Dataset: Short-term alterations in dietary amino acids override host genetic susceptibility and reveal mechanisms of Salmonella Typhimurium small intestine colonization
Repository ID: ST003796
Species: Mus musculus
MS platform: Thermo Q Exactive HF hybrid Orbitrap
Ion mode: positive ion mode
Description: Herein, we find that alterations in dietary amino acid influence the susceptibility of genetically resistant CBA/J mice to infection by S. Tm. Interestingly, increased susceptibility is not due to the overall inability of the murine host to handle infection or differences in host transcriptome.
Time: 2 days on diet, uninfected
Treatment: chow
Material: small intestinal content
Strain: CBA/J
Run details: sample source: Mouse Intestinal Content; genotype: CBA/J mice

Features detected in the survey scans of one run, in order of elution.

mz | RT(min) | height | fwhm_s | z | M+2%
74.096 | 5.85 | 3.8e6 | 2 | - | -
239.150 | 5.86 | 5.3e5 | 5 | 1 | -
209.103 | 5.86 | 3.0e6 | 4 | 1 | -
122.071 | 5.86 | 1.8e6 | 6 | 1 | -
144.048 | 5.86 | 6.7e5 | 6 | - | -
423.090 | 5.88 | 1.5e6 | 7 | 1 | 8
146.129 | 5.88 | 1.5e6 | 5 | - | -
129.102 | 5.88 | 4.8e5 | 6 | - | -
494.812 | 5.89 | 7.8e5 | 1 | - | -
408.119 | 5.89 | 6.8e5 | 9 | - | -
205.071 | 5.90 | 4.9e5 | 10 | - | -
228.146 | 5.91 | 1.3e6 | 1 | - | -
74.096 | 5.92 | 3.4e6 | 2 | - | -
494.812 | 5.93 | 1.4e6 | 1 | - | -
303.155 | 5.93 | 5.8e5 | 9 | 1 | -
228.146 | 5.94 | 3.3e6 | 2 | - | -
695.378 | 5.95 | 2.3e6 | 5 | 1 | 7
494.812 | 5.95 | 6.2e5 | 1 | - | -
118.086 | 5.96 | 2.5e6 | 2 | - | -
182.081 | 5.97 | 3.3e6 | 1 | - | -
494.812 | 5.97 | 1.1e6 | 1 | - | -
168.066 | 5.98 | 2.1e6 | 4 | - | -
486.292 | 5.99 | 1.2e6 | 7 | - | -
104.071 | 5.99 | 1.1e6 | 5 | - | -
508.274 | 5.99 | 1.0e6 | 6 | 1 | -
823.420 | 6.00 | 6.9e5 | 6 | 1 | -
86.060 | 6.00 | 1.3e6 | 3 | 1 | -
494.812 | 6.00 | 1.0e6 | 1 | - | -
168.066 | 6.01 | 2.2e6 | 4 | - | -
223.108 | 6.02 | 1.7e6 | 6 | 1 | -
688.387 | 6.02 | 1.6e6 | 7 | 1 | 7
581.327 | 6.02 | 1.6e6 | 6 | 1 | -
439.195 | 6.02 | 5.4e5 | 8 | - | -
597.301 | 6.02 | 4.7e5 | 5 | 1 | -
189.123 | 6.02 | 3.0e6 | 3 | - | -
86.060 | 6.02 | 1.3e6 | 3 | - | -
103.087 | 6.02 | 7.9e5 | 5 | - | -
494.812 | 6.02 | 7.6e5 | 1 | - | -
560.349 | 6.02 | 4.9e5 | 8 | 1 | -
114.066 | 6.03 | 8.3e5 | 7 | - | -
233.150 | 6.03 | 1.7e6 | 11 | 1 | -
147.044 | 6.03 | 1.5e6 | 2 | - | -
189.123 | 6.03 | 3.1e6 | 2 | 1 | -
559.345 | 6.03 | 1.9e6 | 8 | - | -
710.369 | 6.03 | 7.9e5 | 6 | 1 | -
123.044 | 6.05 | 3.8e6 | 3 | 1 | -
160.097 | 6.05 | 1.5e6 | 4 | - | -
600.291 | 6.05 | 6.3e5 | 5 | 1 | -
147.044 | 6.06 | 2.1e6 | 2 | 1 | -
91.055 | 6.06 | 1.3e6 | 6 | 1 | -
204.063 | 6.06 | 6.1e5 | 3 | - | -
298.116 | 6.06 | 4.9e5 | 6 | - | -
409.244 | 6.06 | 6.0e5 | 9 | 1 | -
245.124 | 6.06 | 4.8e5 | 22 | - | -
119.090 | 6.07 | 2.3e6 | 1 | - | -
119.049 | 6.07 | 2.1e6 | 3 | 1 | -
213.123 | 6.07 | 1.4e6 | 4 | 1 | -
224.139 | 6.07 | 1.1e6 | 6 | 1 | -
490.287 | 6.07 | 5.7e5 | 6 | 1 | -
512.269 | 6.07 | 5.5e5 | 6 | 1 | -
95.049 | 6.07 | 8.2e5 | 6 | - | -
343.197 | 6.07 | 7.2e5 | 11 | - | -
799.456 | 6.07 | 5.3e5 | 8 | - | -
119.049 | 6.08 | 2.0e6 | 4 | 1 | -
137.079 | 6.08 | 8.6e5 | 3 | - | -
776.322 | 6.08 | 6.6e5 | 6 | - | -
73.084 | 6.08 | 6.6e5 | 7 | - | -
261.164 | 6.08 | 5.2e5 | 6 | - | -
138.103 | 6.09 | 3.8e6 | 5 | 1 | -
213.123 | 6.09 | 1.5e6 | 3 | - | -
754.340 | 6.09 | 1.2e6 | 5 | 1 | 8
160.097 | 6.09 | 3.4e6 | 2 | - | -
456.281 | 6.09 | 1.8e6 | 7 | 1 | -
215.139 | 6.09 | 1.5e6 | 4 | 1 | -
316.187 | 6.09 | 7.2e5 | 10 | 1 | -
80.131 | 6.10 | 3.8e6 | 5 | 1 | -
189.123 | 6.10 | 3.2e6 | 3 | - | -
401.239 | 6.10 | 2.3e6 | 11 | 1 | -
119.090 | 6.10 | 2.2e6 | 1 | - | -
380.181 | 6.10 | 4.6e5 | 6 | 1 | -
397.185 | 6.10 | 6.2e5 | 4 | - | -
174.113 | 6.11 | 2.3e6 | 2 | - | -
494.812 | 6.11 | 5.6e5 | 2 | - | -
217.118 | 6.11 | 5.4e5 | 7 | - | -
345.213 | 6.12 | 2.1e6 | 4 | - | -
592.309 | 6.12 | 3.7e6 | 3 | 1 | 5
695.378 | 6.12 | 3.7e6 | 5 | 1 | -
189.123 | 6.12 | 3.6e6 | 2 | - | -
158.092 | 6.12 | 1.6e6 | 3 | - | -
511.251 | 6.12 | 1.3e6 | 4 | - | -
401.185 | 6.12 | 1.1e6 | 4 | 1 | -
221.095 | 6.12 | 8.0e5 | 3 | - | -
304.187 | 6.12 | 7.9e5 | 14 | - | -
271.140 | 6.12 | 7.4e5 | 5 | 1 | -
176.128 | 6.12 | 5.1e5 | 7 | - | -
522.256 | 6.12 | 4.7e5 | 5 | - | -
289.139 | 6.13 | 2.8e6 | 4 | 1 | -
357.213 | 6.13 | 1.4e6 | 9 | 1 | -
148.060 | 6.13 | 9.9e5 | 4 | - | -
202.071 | 6.13 | 8.9e5 | 5 | - | -
154.050 | 6.13 | 5.9e5 | 4 | - | -
702.307 | 6.13 | 5.8e5 | 6 | 1 | -
186.087 | 6.13 | 5.0e5 | 3 | - | -
871.417 | 6.13 | 8.2e5 | 3 | 1 | 13
544.238 | 6.13 | 4.6e5 | 2 | 1 | -
174.113 | 6.14 | 3.7e6 | 4 | 1 | -
423.221 | 6.14 | 2.5e6 | 10 | 1 | -
849.435 | 6.14 | 1.9e6 | 5 | 1 | 12
533.233 | 6.14 | 1.6e6 | 2 | 1 | -
367.195 | 6.14 | 1.0e6 | 4 | 1 | -
326.168 | 6.14 | 7.0e5 | 5 | 1 | -
456.189 | 6.14 | 5.7e5 | 6 | 1 | -
614.291 | 6.14 | 3.2e6 | 2 | 1 | 6
282.142 | 6.14 | 2.0e6 | 8 | - | -
478.264 | 6.14 | 1.1e6 | 2 | 1 | -
211.105 | 6.14 | 7.4e5 | 2 | - | -
379.195 | 6.14 | 4.6e5 | 2 | - | -
495.297 | 6.14 | 1.9e6 | 5 | 1 | 5
122.063 | 6.14 | 9.4e5 | 2 | - | -
196.094 | 6.14 | 8.7e5 | 1 | - | -
138.055 | 6.14 | 5.7e5 | 3 | - | -
183.085 | 6.15 | 7.7e5 | 2 | - | -
347.095 | 6.15 | 5.9e5 | 3 | 1 | -
487.142 | 6.15 | 4.7e5 | 6 | 1 | -
217.068 | 6.15 | 1.5e6 | 3 | 1 | -
251.137 | 6.15 | 1.4e6 | 4 | 1 | -
636.273 | 6.15 | 1.3e6 | 2 | 1 | 7
162.050 | 6.16 | 1.0e6 | 1 | - | -
226.045 | 6.16 | 4.6e5 | 2 | - | -
196.095 | 6.17 | 1.3e6 | 3 | 1 | -
196.181 | 6.17 | 1.3e6 | 5 | 1 | -
122.063 | 6.17 | 1.2e6 | 2 | 1 | 6
105.037 | 6.17 | 9.8e5 | 3 | 1 | -
245.150 | 6.17 | 9.7e5 | 7 | 1 | -
138.055 | 6.17 | 6.3e5 | 3 | 1 | -
193.151 | 6.17 | 1.7e6 | 2 | - | -
158.093 | 6.17 | 1.2e6 | 2 | - | -
90.977 | 6.18 | 3.3e6 | 1 | - | -
187.108 | 6.19 | 5.3e5 | 4 | 1 | -
117.074 | 6.21 | 9.6e5 | 1 | - | -
170.163 | 6.21 | 8.5e5 | 6 | - | -
165.131 | 6.21 | 1.8e6 | 6 | - | -
351.264 | 6.22 | 5.3e5 | 9 | - | -
70.065 | 6.22 | 7.0e5 | 7 | - | -
160.035 | 6.23 | 3.8e6 | 3 | 1 | -
296.009 | 6.23 | 1.2e6 | 5 | - | -
242.158 | 6.24 | 1.0e6 | 19 | 1 | -
566.282 | 6.24 | 7.5e5 | 9 | - | -
225.123 | 6.24 | 4.9e5 | 6 | 1 | -
126.022 | 6.25 | 1.0e6 | 2 | - | -
514.230 | 6.25 | 5.6e5 | 5 | - | -
634.876 | 6.26 | 3.8e6 | 5 | 1 | 4
702.863 | 6.26 | 3.4e6 | 5 | 1 | 4
770.850 | 6.26 | 2.6e6 | 6 | 1 | 4
838.838 | 6.26 | 2.1e6 | 5 | 1 | 4
974.812 | 6.26 | 9.4e5 | 6 | 1 | 9
1042.800 | 6.26 | 5.5e5 | 6 | 1 | -
940.819 | 6.26 | 5.5e5 | 4 | - | -
906.825 | 6.26 | 1.4e6 | 6 | 1 | 6
804.844 | 6.26 | 7.0e5 | 7 | - | -
736.857 | 6.26 | 7.0e5 | 6 | - | -
872.831 | 6.26 | 6.2e5 | 6 | 1 | -
169.986 | 6.27 | 1.5e6 | 2 | - | -
154.095 | 6.27 | 5.9e5 | 2 | - | -
213.123 | 6.28 | 6.8e5 | 7 | - | -
237.973 | 6.28 | 6.1e5 | 4 | - | -
305.960 | 6.29 | 9.4e5 | 4 | 1 | -
655.333 | 6.29 | 9.3e5 | 6 | 1 | -
132.113 | 6.29 | 5.7e5 | 2 | - | -
169.986 | 6.29 | 2.1e6 | 3 | 1 | 5
148.004 | 6.29 | 8.8e5 | 5 | - | -
215.139 | 6.29 | 6.4e5 | 3 | - | -
373.948 | 6.29 | 4.9e5 | 5 | - | -
126.022 | 6.31 | 3.2e6 | 4 | 1 | -
215.139 | 6.31 | 8.2e5 | 1 | 1 | -
270.156 | 6.32 | 2.8e6 | 5 | 1 | -
132.113 | 6.32 | 8.9e5 | 5 | - | -
225.146 | 6.32 | 1.5e6 | 6 | - | -
154.095 | 6.32 | 1.5e6 | 6 | - | -
253.118 | 6.32 | 1.2e6 | 6 | 1 | -
896.436 | 6.32 | 5.9e5 | 5 | 1 | 14
130.086 | 6.32 | 4.6e5 | 6 | - | -
184.095 | 6.35 | 1.4e6 | 3 | 1 | -
189.123 | 6.35 | 1.4e6 | 7 | - | -
217.070 | 6.35 | 5.5e5 | 4 | 1 | -
74.096 | 6.35 | 3.0e6 | 8 | - | -
74.096 | 6.36 | 3.0e6 | 2 | - | -
246.145 | 6.37 | 1.8e6 | 2 | - | -
160.097 | 6.37 | 1.1e6 | 5 | 1 | -
359.229 | 6.37 | 5.8e5 | 7 | - | -
757.370 | 6.38 | 5.4e5 | 5 | 1 | 8
294.145 | 6.38 | 6.4e5 | 6 | 1 | -
205.068 | 6.39 | 1.7e6 | 1 | - | -
200.139 | 6.39 | 1.0e6 | 6 | 1 | -
684.444 | 6.39 | 8.6e5 | 7 | 1 | -
246.145 | 6.40 | 3.7e6 | 2 | - | -
116.071 | 6.41 | 1.1e6 | 18 | - | -
300.121 | 6.41 | 5.4e5 | 5 | 1 | -
319.100 | 6.42 | 5.7e5 | 6 | 1 | -
497.233 | 6.42 | 5.1e5 | 5 | 1 | -
884.472 | 6.44 | 1.2e6 | 5 | 1 | 12
387.147 | 6.46 | 7.4e5 | 4 | - | -
290.171 | 6.47 | 1.2e6 | 7 | - | -
302.111 | 6.48 | 3.7e6 | 4 | 1 | -
260.161 | 6.48 | 3.6e6 | 6 | 1 | -
312.153 | 6.48 | 1.7e6 | 4 | 1 | -
266.160 | 6.49 | 2.8e6 | 5 | 1 | -
345.213 | 6.49 | 5.3e5 | 7 | 1 | -
288.108 | 6.49 | 5.1e5 | 4 | 1 | -
367.195 | 6.49 | 7.3e5 | 5 | 1 | -
243.134 | 6.49 | 6.5e5 | 11 | 1 | -
395.190 | 6.49 | 5.4e5 | 4 | 1 | -
242.096 | 6.49 | 6.3e5 | 5 | - | -
153.158 | 6.50 | 2.0e6 | 2 | - | -
381.211 | 6.50 | 7.5e5 | 4 | - | -
233.150 | 6.50 | 1.9e6 | 5 | 1 | -
666.343 | 6.50 | 1.8e6 | 4 | 1 | 4
644.361 | 6.50 | 1.3e6 | 5 | 1 | -
209.103 | 6.51 | 9.1e5 | 2 | 1 | -
355.138 | 6.51 | 6.7e5 | 5 | 1 | -
494.812 | 6.52 | 5.4e5 | 1 | - | -
244.111 | 6.52 | 1.2e6 | 6 | 1 | -
209.103 | 6.53 | 9.9e5 | 3 | - | -
495.245 | 6.53 | 7.2e5 | 5 | - | -
661.353 | 6.53 | 5.8e5 | 6 | 1 | -
639.371 | 6.53 | 4.7e5 | 7 | 1 | -
482.259 | 6.53 | 3.0e6 | 6 | 1 | 3
143.082 | 6.53 | 2.1e6 | 6 | - | -
295.129 | 6.53 | 1.0e6 | 5 | 1 | -
114.066 | 6.53 | 7.5e5 | 6 | - | -
284.101 | 6.53 | 5.4e5 | 7 | - | -
411.221 | 6.54 | 1.3e6 | 6 | - | -
494.812 | 6.55 | 4.8e5 | 1 | - | -
524.269 | 6.56 | 8.4e5 | 10 | 1 | -
513.265 | 6.56 | 6.5e5 | 5 | 1 | -
461.280 | 6.56 | 5.0e5 | 7 | 1 | -
460.276 | 6.57 | 2.2e6 | 8 | - | -
389.239 | 6.57 | 8.5e5 | 7 | 1 | -
580.261 | 6.58 | 2.1e6 | 5 | - | -
304.187 | 6.58 | 5.0e5 | 7 | 1 | -
156.033 | 6.59 | 3.2e6 | 6 | 1 | 5
95.061 | 6.59 | 8.8e5 | 6 | 1 | -
596.794 | 6.59 | 6.8e5 | 7 | 1 | -
178.015 | 6.59 | 6.0e5 | 6 | - | -
241.079 | 6.60 | 8.0e5 | 8 | - | -
581.265 | 6.60 | 5.9e5 | 5 | - | -
251.114 | 6.60 | 4.8e5 | 6 | 1 | -
208.181 | 6.60 | 2.7e6 | 5 | - | -
502.287 | 6.60 | 8.4e5 | 9 | - | -
597.296 | 6.60 | 5.6e5 | 6 | - | -
219.098 | 6.62 | 2.3e6 | 7 | 1 | -
239.114 | 6.62 | 1.2e6 | 6 | - | -
452.248 | 6.62 | 1.1e6 | 6 | 1 | -
586.308 | 6.62 | 5.5e5 | 9 | 1 | -
543.277 | 6.62 | 5.3e5 | 6 | 1 | -
494.258 | 6.63 | 3.8e6 | 5 | 1 | 4
430.266 | 6.63 | 1.5e6 | 5 | 1 | -
225.146 | 6.63 | 8.0e5 | 5 | - | -
522.290 | 6.63 | 5.4e5 | 5 | 1 | -
267.134 | 6.63 | 2.5e6 | 6 | 1 | -
251.106 | 6.64 | 2.4e6 | 5 | - | -
500.308 | 6.64 | 7.8e5 | 6 | - | -
587.280 | 6.64 | 5.0e5 | 6 | 1 | -
266.075 | 6.64 | 7.3e5 | 6 | - | -
565.298 | 6.64 | 7.0e5 | 7 | 1 | -
468.243 | 6.65 | 1.3e6 | 6 | 1 | -
365.105 | 6.65 | 4.6e5 | 5 | - | -
737.380 | 6.65 | 7.0e5 | 5 | 1 | -
715.398 | 6.65 | 5.8e5 | 6 | - | -
226.071 | 6.65 | 5.4e5 | 5 | - | -
533.233 | 6.66 | 4.8e5 | 6 | - | -
253.118 | 6.67 | 2.4e6 | 7 | - | -
290.171 | 6.67 | 1.9e6 | 5 | - | -
446.261 | 6.67 | 1.8e6 | 7 | 1 | -
302.171 | 6.67 | 1.7e6 | 5 | 1 | -
884.438 | 6.67 | 1.5e6 | 4 | 2 | -
346.197 | 6.67 | 1.4e6 | 5 | 1 | -
312.153 | 6.67 | 1.4e6 | 6 | 1 | -
332.181 | 6.67 | 1.1e6 | 9 | 1 | -
201.123 | 6.67 | 5.3e5 | 6 | - | -
355.161 | 6.67 | 5.3e5 | 8 | - | -
244.093 | 6.67 | 5.1e5 | 8 | - | -
511.251 | 6.67 | 4.8e5 | 5 | - | -
366.166 | 6.67 | 7.3e5 | 5 | 1 | -
862.451 | 6.67 | 5.3e5 | 4 | 1 | 17
173.129 | 6.67 | 4.8e5 | 4 | - | -
609.322 | 6.67 | 6.4e5 | 6 | 1 | -
343.197 | 6.67 | 6.2e5 | 23 | 1 | -
321.116 | 6.68 | 1.7e6 | 4 | 1 | -
324.155 | 6.68 | 5.9e5 | 5 | - | -
310.176 | 6.68 | 3.0e6 | 9 | - | -
247.129 | 6.68 | 1.1e6 | 4 | 1 | -
155.082 | 6.68 | 1.0e6 | 6 | - | -
587.340 | 6.68 | 8.6e5 | 5 | - | -
316.187 | 6.68 | 7.5e5 | 9 | - | -
191.111 | 6.68 | 6.1e5 | 5 | - | -
173.092 | 6.68 | 4.6e5 | 6 | - | -
294.155 | 6.69 | 1.4e6 | 9 | 1 | -
383.116 | 6.69 | 1.2e6 | 4 | 1 | -
329.182 | 6.69 | 4.7e5 | 5 | - | -
463.219 | 6.70 | 1.6e6 | 7 | - | -
461.260 | 6.70 | 9.9e5 | 5 | - | -
273.119 | 6.70 | 6.6e5 | 5 | - | -
359.229 | 6.70 | 6.3e5 | 6 | 1 | -
483.243 | 6.70 | 6.3e5 | 4 | - | -
509.276 | 6.70 | 5.4e5 | 5 | 1 | -
311.179 | 6.70 | 4.9e5 | 9 | - | -
531.260 | 6.70 | 4.7e5 | 7 | - | -
381.211 | 6.70 | 4.6e5 | 4 | 1 | -
637.317 | 6.72 | 2.1e6 | 5 | 1 | 6
207.080 | 6.72 | 1.0e6 | 6 | - | -
211.071 | 6.72 | 9.1e5 | 4 | 1 | -
333.156 | 6.72 | 6.5e5 | 4 | 1 | -
159.077 | 6.72 | 5.7e5 | 4 | - | -
400.161 | 6.72 | 4.6e5 | 4 | - | -
242.150 | 6.72 | 4.6e5 | 5 | 1 | -
184.072 | 6.72 | 3.7e6 | 5 | 1 | -
494.812 | 6.73 | 5.8e5 | 1 | - | -
615.335 | 6.73 | 3.2e6 | 6 | 1 | 6
460.276 | 6.73 | 2.0e6 | 5 | 1 | -
328.187 | 6.73 | 1.7e6 | 7 | - | -
197.090 | 6.73 | 1.1e6 | 6 | - | -
482.259 | 6.73 | 1.1e6 | 5 | 1 | -
724.351 | 6.73 | 7.2e5 | 5 | 1 | -
141.066 | 6.73 | 6.2e5 | 6 | - | -
130.050 | 6.74 | 2.2e6 | 5 | - | -
369.153 | 6.74 | 5.0e5 | 5 | - | -
211.105 | 6.75 | 9.9e5 | 4 | 1 | -
143.082 | 6.75 | 2.5e6 | 2 | - | -
258.156 | 6.75 | 8.0e5 | 6 | 1 | -
188.103 | 6.76 | 1.2e6 | 5 | - | -
543.314 | 6.76 | 5.0e5 | 5 | 1 | -
260.160 | 6.76 | 1.4e6 | 6 | 1 | -
517.298 | 6.76 | 6.7e5 | 7 | 1 | -
282.142 | 6.76 | 5.9e5 | 6 | 1 | -
611.283 | 6.77 | 8.6e5 | 5 | 1 | -
154.098 | 6.77 | 8.0e5 | 6 | - | -
129.102 | 6.77 | 7.7e5 | 6 | - | -
143.082 | 6.77 | 3.3e6 | 1 | - | -
118.086 | 6.77 | 1.2e6 | 47 | 1 | -
875.496 | 6.77 | 1.2e6 | 6 | 1 | 14
375.169 | 6.77 | 7.5e5 | 9 | 1 | 8
731.354 | 6.77 | 2.0e6 | 6 | 1 | -
589.301 | 6.77 | 1.5e6 | 5 | 1 | -
853.514 | 6.77 | 1.3e6 | 6 | 1 | 13
160.097 | 6.78 | 4.8e5 | 6 | - | -
457.285 | 6.79 | 9.8e5 | 7 | - | -
807.388 | 6.79 | 8.8e5 | 5 | - | -
449.203 | 6.79 | 5.9e5 | 8 | 1 | -
74.096 | 6.80 | 3.6e6 | 31 | - | -
409.208 | 6.80 | 1.1e6 | 5 | - | -
384.174 | 6.81 | 4.9e5 | 4 | 1 | -
312.153 | 6.81 | 1.4e6 | 4 | - | -
246.145 | 6.81 | 7.9e5 | 6 | 1 | -
608.282 | 6.81 | 7.3e5 | 5 | - | -
362.192 | 6.82 | 1.5e6 | 6 | 1 | -
782.476 | 6.82 | 7.8e5 | 5 | - | -
201.984 | 6.82 | 1.9e6 | 1 | - | -
915.967 | 6.82 | 4.6e5 | 6 | - | -
148.043 | 6.83 | 1.1e6 | 5 | - | -
215.150 | 6.83 | 2.9e6 | 5 | 1 | -
134.081 | 6.84 | 1.8e6 | 6 | 1 | 5
292.202 | 6.84 | 1.4e6 | 5 | 1 | -
915.466 | 6.84 | 4.5e5 | 5 | - | -
310.140 | 6.84 | 1.3e6 | 5 | 1 | -
344.181 | 6.84 | 6.1e5 | 11 | 1 | -
266.160 | 6.85 | 2.5e6 | 5 | - | -
298.137 | 6.85 | 7.5e5 | 6 | 1 | -
495.329 | 6.85 | 2.7e6 | 5 | 1 | 4
294.145 | 6.85 | 1.3e6 | 4 | 1 | -
334.197 | 6.85 | 5.1e5 | 4 | 1 | -
283.129 | 6.85 | 4.7e5 | 4 | - | -
458.261 | 6.86 | 1.2e6 | 5 | 1 | -
237.135 | 6.86 | 7.1e5 | 6 | - | -
494.811 | 6.87 | 5.6e5 | 1 | - | -
430.266 | 6.88 | 6.6e5 | 4 | 1 | -
219.010 | 6.88 | 5.5e5 | 5 | - | -
258.145 | 6.88 | 6.3e5 | 6 | - | -
332.181 | 6.88 | 5.7e5 | 5 | 1 | -
585.376 | 6.88 | 4.7e5 | 6 | - | -
320.124 | 6.89 | 6.9e5 | 5 | 1 | -
319.140 | 6.89 | 1.2e6 | 5 | - | -
305.134 | 6.89 | 1.0e6 | 5 | - | -
501.303 | 6.89 | 5.8e5 | 5 | 1 | -
185.140 | 6.89 | 5.1e5 | 5 | - | -
616.819 | 6.90 | 1.5e6 | 5 | 2 | -
212.103 | 6.91 | 1.4e6 | 5 | - | -
219.098 | 6.91 | 5.0e5 | 5 | - | -
385.219 | 6.91 | 4.9e5 | 6 | 1 | -
186.124 | 6.91 | 7.7e5 | 5 | 1 | -
494.811 | 6.91 | 9.6e5 | 1 | - | -
259.104 | 6.91 | 8.6e5 | 5 | - | -
615.325 | 6.93 | 1.7e6 | 5 | 1 | -
625.806 | 6.93 | 6.8e5 | 4 | 2 | -
190.098 | 6.93 | 3.5e6 | 7 | 1 | -
916.477 | 6.93 | 8.8e5 | 6 | - | -
361.208 | 6.93 | 6.0e5 | 8 | 1 | -
277.089 | 6.94 | 3.7e6 | 2 | - | -
261.164 | 6.94 | 5.9e5 | 5 | - | -
318.166 | 6.95 | 1.8e6 | 6 | 1 | -
